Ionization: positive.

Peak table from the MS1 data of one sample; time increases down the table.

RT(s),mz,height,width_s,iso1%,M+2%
931,656.614,2.2e1,6,-,-
931,117.961,2.0e1,9,-,-
931,635.628,1.9e1,5,-,-
931,645.627,1.6e1,6,-,-
931,547.502,1.5e1,15,-,-
931,384.289,1.3e1,5,-,-
932,508.484,3.7e1,24,-,-
932,560.510,3.4e1,3,-,-
932,674.650,3.0e1,4,-,-
932,140.963,2.7e1,8,-,-
932,537.507,2.4e1,4,-,-
932,528.558,1.8e1,3,-,-
932,136.023,1.6e1,8,-,-
932,454.791,1.1e1,6,-,-
932,638.649,3.6e1,5,-,-
932,628.591,3.0e1,7,-,-
932,506.467,1.9e1,4,-,-
932,494.813,1.8e1,4,-,-
933,145.956,4.8e1,11,-,-
933,622.631,4.3e1,6,-,-
933,593.586,3.6e1,17,-,-
933,549.518,2.6e1,8,-,-
933,532.488,2.3e1,11,-,-
933,301.147,1.6e1,7,-,-
933,650.652,4.6e1,7,-,-
933,582.591,4.4e1,12,-,-
933,646.635,4.2e1,5,-,-
933,618.600,4.2e1,26,-,-
933,662.655,3.7e1,20,-,-
933,647.627,2.8e1,11,-,-
933,146.981,2.8e1,7,-,-
933,523.510,2.4e1,7,-,-
933,702.671,2.1e1,6,-,-
933,113.966,1.6e1,9,-,-
933,450.396,1.0e1,7,-,-
934,115.966,3.6e1,17,-,-
934,632.621,3.6e1,7,-,-
934,413.270,3.2e1,7,-,-
934,666.678,2.9e1,9,53,-
934,621.603,2.6e1,4,-,-
934,544.490,2.1e1,9,-,-
934,207.018,1.6e1,5,-,-
934,533.479,1.5e1,8,-,-
934,109.520,1.2e1,12,-,-
934,710.652,1.0e1,4,-,-
934,609.617,2.8e1,7,-,-
934,584.608,2.5e1,7,-,-
934,457.312,2.5e1,6,-,-
934,511.506,2.3e1,8,-,-
934,637.631,2.1e1,5,-,-
934,355.288,1.7e1,3,-,-
934,712.663,1.4e1,4,-,-
934,428.298,1.3e1,6,-,-
934,124.963,1.2e1,6,-,-
935,534.498,3.9e1,5,-,-
935,637.650,2.0e1,4,-,-
935,684.633,1.9e1,8,-,-
935,241.891,1.6e1,5,-,-
935,500.507,1.4e1,7,-,-
935,648.650,4.6e1,7,-,-
935,646.624,3.7e1,7,-,-
935,579.566,3.2e1,7,-,-
935,245.883,3.0e1,15,-,-
935,623.633,2.7e1,7,-,-
935,514.527,2.3e1,4,-,-
935,597.605,2.0e1,6,-,-
935,559.515,1.4e1,5,-,-
935,478.435,1.3e1,4,-,-
935,172.988,1.1e1,6,-,-
935,149.026,1.0e1,6,-,-
936,144.984,5.1e1,10,-,-
936,572.519,2.7e1,7,48,-
936,607.601,2.5e1,5,-,-
936,535.505,2.3e1,7,-,-
936,158.968,2.2e1,11,-,-
936,518.463,2.0e1,10,-,-
936,504.463,1.3e1,3,-,-
936,546.501,3.1e1,19,-,-
936,284.912,2.7e1,8,-,-
936,482.459,2.5e1,3,-,-
936,102.128,1.9e1,16,-,-
936,575.541,1.8e1,3,-,-
936,286.910,1.5e1,6,-,-
936,507.482,1.4e1,5,-,-
936,157.086,1.1e1,10,-,-
936,129.990,1.0e1,5,-,-
937,524.518,5.2e1,18,-,-
937,243.886,5.1e1,4,-,-
937,593.594,3.0e1,8,-,-
937,619.595,2.7e1,8,-,-
937,651.674,2.2e1,8,-,-
937,660.637,4.4e1,9,-,-
937,560.516,3.3e1,12,-,-
937,652.661,3.1e1,7,-,-
937,427.303,2.7e1,3,-,-
937,595.600,2.7e1,4,-,-
937,617.432,2.6e1,3,-,-
937,529.252,1.5e1,3,-,-
937,156.987,1.4e1,5,-,-
938,453.792,2.6e1,3,-,-
938,456.459,1.4e1,4,-,-
938,565.558,4.6e1,4,-,-
938,522.503,4.3e1,21,-,-
938,624.638,3.9e1,9,65,-
938,678.687,3.4e1,16,-,-
938,674.660,3.1e1,6,-,-
938,570.588,2.4e1,9,-,-
938,611.642,2.0e1,4,-,-
938,673.637,2.0e1,9,-,-
938,927.250,1.9e1,5,79,-
938,583.591,1.8e1,5,-,-
939,632.611,4.4e1,31,-,-
939,145.959,3.9e1,5,-,-
939,541.550,2.5e1,10,-,-
939,521.490,2.0e1,3,-,-
939,526.529,5.0e1,12,-,-
939,510.504,4.0e1,3,-,-
939,146.980,3.5e1,7,-,-
939,637.643,3.0e1,6,-,-
939,142.992,3.0e1,18,-,-
939,512.511,2.5e1,3,-,-
939,584.509,2.5e1,7,-,-
939,514.537,1.8e1,11,-,-
939,675.647,1.8e1,5,-,-
939,631.603,1.6e1,4,-,-
939,683.631,1.2e1,5,-,-
939,125.976,1.0e1,5,-,-
940,406.327,4.7e1,5,-,-
940,567.574,3.2e1,2,-,-
940,665.686,2.7e1,4,-,-
940,165.994,2.6e1,7,-,-
940,692.681,2.4e1,5,-,-
940,691.685,2.2e1,9,-,-
940,525.510,2.1e1,3,-,-
940,584.615,2.0e1,4,-,-
940,506.467,1.7e1,5,-,-
941,634.617,5.2e1,4,-,-
941,574.530,4.3e1,9,-,-
941,441.297,2.5e1,9,-,-
941,215.126,2.0e1,6,-,-
941,625.653,2.0e1,6,-,-
941,482.472,1.8e1,8,-,-
941,513.513,1.2e1,7,-,-
941,650.661,4.7e1,13,-,-
941,498.505,2.9e1,15,-,-
941,587.527,2.2e1,7,-,-
941,427.307,2.2e1,4,-,-
941,661.448,1.6e1,5,-,-
941,509.492,1.6e1,7,-,-
941,466.433,1.2e1,2,-,-
942,338.344,4.8e1,7,-,-
942,535.504,2.4e1,4,-,-
942,661.464,1.8e1,5,-,-
942,618.602,5.0e1,8,-,-
942,596.613,4.9e1,17,-,-
942,182.968,4.2e1,5,-,-
942,581.576,3.0e1,10,-,-
942,666.687,2.8e1,12,-,-
942,520.486,2.8e1,5,-,-
942,617.422,2.6e1,8,-,-
942,577.558,2.5e1,4,-,-
942,569.578,2.4e1,15,-,-
942,701.661,1.8e1,4,-,-
942,100.957,1.6e1,4,-,-
942,654.676,1.4e1,4,-,-
943,630.598,4.8e1,4,-,-
943,602.573,4.1e1,5,-,-
943,619.602,3.4e1,8,-,-
943,628.587,2.4e1,5,-,-
943,140.961,2.0e1,4,-,-
943,313.270,1.8e1,5,-,-
943,399.305,1.5e1,4,-,-
943,658.625,3.7e1,4,-,-
943,537.516,3.1e1,32,-,-
943,284.915,2.5e1,8,-,-
943,605.569,2.3e1,4,-,-
943,182.189,1.7e1,12,-,-
943,511.510,1.6e1,5,-,-
943,732.731,1.2e1,3,-,-
943,137.967,1.2e1,8,-,-
943,480.457,1.2e1,5,-,-
943,428.304,1.1e1,4,-,-
944,562.537,5.4e1,12,-,-
944,548.515,4.8e1,14,-,-
944,588.550,4.3e1,8,-,-
944,579.574,3.7e1,10,-,-
944,539.535,3.2e1,16,-,-
944,607.601,3.1e1,5,-,-
944,672.654,2.7e1,5,-,-
944,413.262,2.4e1,7,-,-
944,615.562,1.7e1,5,-,-
944,556.468,1.0e1,3,-,-
944,540.547,5.3e1,32,-,-
944,600.550,3.9e1,12,-,-
944,534.495,3.6e1,8,-,-
944,672.641,3.2e1,7,-,-
944,656.613,2.7e1,8,-,-
944,601.564,1.8e1,6,-,-
944,643.599,1.7e1,6,-,-
944,679.684,1.6e1,4,-,-
944,114.017,1.3e1,5,-,-
945,145.957,3.6e1,15,-,-
945,603.573,3.2e1,10,-,-
945,623.625,2.8e1,8,-,-
945,583.594,2.3e1,5,-,-
945,165.992,2.3e1,9,-,-
945,158.968,2.1e1,4,-,-
945,466.418,1.9e1,5,-,-
945,393.307,1.1e1,4,-,-
945,485.495,1.0e1,7,-,-
945,646.629,5.2e1,11,-,-
945,630.591,3.8e1,4,-,-
945,565.542,3.5e1,7,-,-
945,525.516,3.4e1,6,-,-
945,614.559,3.0e1,7,-,-
945,453.784,2.6e1,7,-,-
945,587.539,1.9e1,4,-,-
945,484.486,1.8e1,4,-,-
945,492.458,1.6e1,4,-,-
945,543.553,1.2e1,4,-,-
945,186.155,1.0e1,4,-,-
946,662.655,3.8e1,4,-,-
946,508.487,3.7e1,8,-,-
946,115.968,2.5e1,7,-,-
946,523.508,2.0e1,6,-,-
946,603.418,1.4e1,5,-,-
946,419.315,1.3e1,3,-,-
946,149.028,1.3e1,4,-,-
946,510.507,4.2e1,6,-,-
946,512.521,4.1e1,13,-,-
946,649.641,3.6e1,10,-,-
946,666.582,1.8e1,5,-,-
947,610.620,4.9e1,8,-,-
947,551.535,3.5e1,29,-,-
947,678.675,3.5e1,7,-,-
947,593.586,3.5e1,5,-,-
947,676.676,3.4e1,4,-,-
947,652.674,3.3e1,16,-,-
947,569.588,3.1e1,5,-,-
947,927.246,1.9e1,16,-,-
947,511.499,1.9e1,3,-,-
947,518.464,1.7e1,6,-,-
947,740.695,1.1e1,4,-,-
947,573.402,4.6e1,6,-,-
947,642.589,3.2e1,10,-,-
947,215.128,1.9e1,10,-,-
947,114.014,1.4e1,10,-,-
948,243.887,4.3e1,8,-,-
948,589.548,2.3e1,7,-,-
948,273.166,2.0e1,4,-,-
948,639.651,1.9e1,4,-,-
948,730.717,1.4e1,8,-,-
948,690.692,2.8e1,7,-,-
948,645.607,2.6e1,9,-,-
948,129.990,1.4e1,4,-,-
948,717.715,1.3e1,9,-,-
949,182.968,4.6e1,10,-,-
949,674.659,3.7e1,11,-,-
949,577.556,3.2e1,3,-,-
949,672.650,2.7e1,5,-,-
949,661.628,2.3e1,4,-,-
949,675.649,2.1e1,4,-,-
949,115.966,2.0e1,16,-,-
949,668.612,1.7e1,5,-,-
949,650.651,5.2e1,5,57,-
949,574.534,4.2e1,9,57,-
949,666.685,3.6e1,6,-,-
949,661.655,1.9e1,7,-,-
949,720.742,1.5e1,7,-,-
950,529.369,4.8e1,9,-,-
950,567.567,4.1e1,12,-,-
950,579.566,2.9e1,4,-,-
950,598.632,2.6e1,3,-,-
950,521.485,1.6e1,5,-,-
950,673.630,1.6e1,4,-,-
950,624.635,4.9e1,8,-,-
950,395.226,4.4e1,5,-,-
950,635.630,3.8e1,4,-,-
950,563.537,3.4e1,16,-,-
950,595.593,3.1e1,5,-,-
950,470.474,2.0e1,3,-,-
950,712.676,1.9e1,4,-,-
950,113.965,1.2e1,3,-,-
951,662.653,4.6e1,4,-,-
951,413.276,3.2e1,11,-,-
951,498.507,2.6e1,4,-,-
951,397.212,2.3e1,5,-,-
951,514.533,2.1e1,6,-,-
951,544.491,2.0e1,11,-,-
951,112.088,1.4e1,4,-,-
951,1167.644,1.3e1,4,-,-
951,607.592,4.2e1,24,-,-
951,658.633,3.4e1,11,-,-
951,560.509,3.4e1,6,-,-
951,102.128,1.5e1,8,-,-
951,671.626,1.5e1,5,-,-
952,526.537,4.9e1,2,-,-
952,529.379,4.4e1,5,-,-
952,664.667,4.1e1,10,-,-
952,591.561,4.0e1,3,-,-
952,496.488,3.2e1,10,-,-
952,688.675,3.1e1,21,-,-
952,229.141,2.9e1,4,-,-
952,506.472,2.2e1,10,-,-
952,142.993,2.2e1,3,-,-
952,226.951,2.0e1,8,-,-
952,558.492,2.0e1,9,-,-
952,589.564,1.9e1,5,-,-
952,355.274,1.3e1,5,-,-
952,494.813,1.0e1,6,-,-
952,646.623,4.8e1,4,-,-
952,593.576,4.6e1,13,-,-
952,647.635,3.2e1,11,-,-
952,186.983,3.0e1,20,-,-
952,714.697,1.8e1,3,-,-
952,265.964,1.7e1,5,-,-
952,543.578,1.1e1,3,-,-
953,650.652,5.0e1,4,-,-
953,602.566,4.6e1,21,-,-
953,690.698,2.7e1,3,-,-
953,684.642,2.5e1,6,-,-
953,442.310,1.9e1,3,-,-
953,129.987,1.7e1,4,-,-
953,497.486,1.7e1,6,-,-
953,102.091,1.5e1,5,-,-
953,581.576,3.8e1,7,-,-
953,223.990,3.5e1,24,-,-
953,666.676,3.1e1,6,-,-
953,633.624,2.6e1,5,-,-
953,528.537,2.1e1,4,-,-
953,487.360,2.1e1,4,-,-
953,561.525,1.9e1,5,-,-
953,518.476,1.9e1,6,-,-
954,625.642,2.4e1,9,-,-
954,558.507,2.4e1,10,-,-
954,631.588,2.3e1,8,-,-
954,692.715,2.1e1,4,-,-
954,527.527,1.6e1,6,-,-
954,740.720,1.2e1,5,-,-
954,536.519,4.9e1,11,-,-
954,630.594,4.3e1,5,-,-
954,638.643,4.2e1,4,-,-
954,141.986,4.2e1,3,-,-
954,605.588,3.0e1,12,-,-
954,677.676,2.5e1,2,-,-
954,427.294,2.2e1,6,-,-
954,670.646,2.0e1,4,-,-
955,602.561,4.8e1,8,-,-
955,635.616,3.0e1,5,-,-
955,513.519,2.2e1,5,-,-
955,507.271,1.9e1,5,-,-
955,105.957,1.3e1,5,-,-
955,124.088,1.2e1,5,-,-
955,616.581,5.2e1,8,-,-
955,560.517,3.7e1,13,-,-
955,672.643,3.5e1,10,-,-
955,637.644,3.3e1,10,-,-
955,572.515,3.0e1,5,-,-
955,663.650,2.0e1,3,-,-
955,140.961,1.8e1,8,-,-
956,524.519,4.1e1,2,-,-
956,273.168,2.9e1,7,-,-
956,182.192,1.8e1,4,-,-
956,136.021,1.5e1,5,-,-
956,588.552,5.1e1,9,-,-
956,662.661,4.1e1,5,-,-
956,621.615,3.7e1,7,-,-
956,553.546,2.9e1,4,-,-
956,631.597,2.6e1,4,-,-
956,619.606,2.4e1,4,-,-
956,499.499,1.4e1,7,-,-
956,500.505,1.3e1,4,-,-
956,101.009,1.3e1,5,-,-
957,512.508,3.5e1,7,-,-
957,522.499,3.5e1,3,-,-
957,595.599,3.4e1,6,-,-
957,603.574,2.7e1,5,-,-
957,245.883,2.4e1,7,-,-
957,575.534,2.3e1,6,-,-
957,714.679,2.3e1,6,-,-
957,430.909,1.6e1,4,-,-
957,740.690,1.5e1,4,-,-
957,702.684,3.1e1,10,-,-
957,656.621,2.8e1,5,-,-
957,584.615,2.5e1,4,-,-
957,677.661,2.3e1,4,-,-
957,541.548,2.1e1,2,-,-
957,470.479,1.5e1,7,-,-
957,468.455,1.1e1,4,-,-
958,618.602,5.4e1,4,-,-
958,610.617,5.1e1,6,-,-
958,652.662,3.6e1,8,-,-
958,640.657,2.6e1,5,-,-
958,684.651,2.6e1,3,-,-
958,706.720,1.8e1,4,-,-
958,547.488,1.7e1,8,-,-
958,450.382,1.5e1,4,-,-
958,613.549,1.5e1,5,-,-
958,690.694,3.9e1,6,44,-
958,639.648,3.0e1,3,-,-
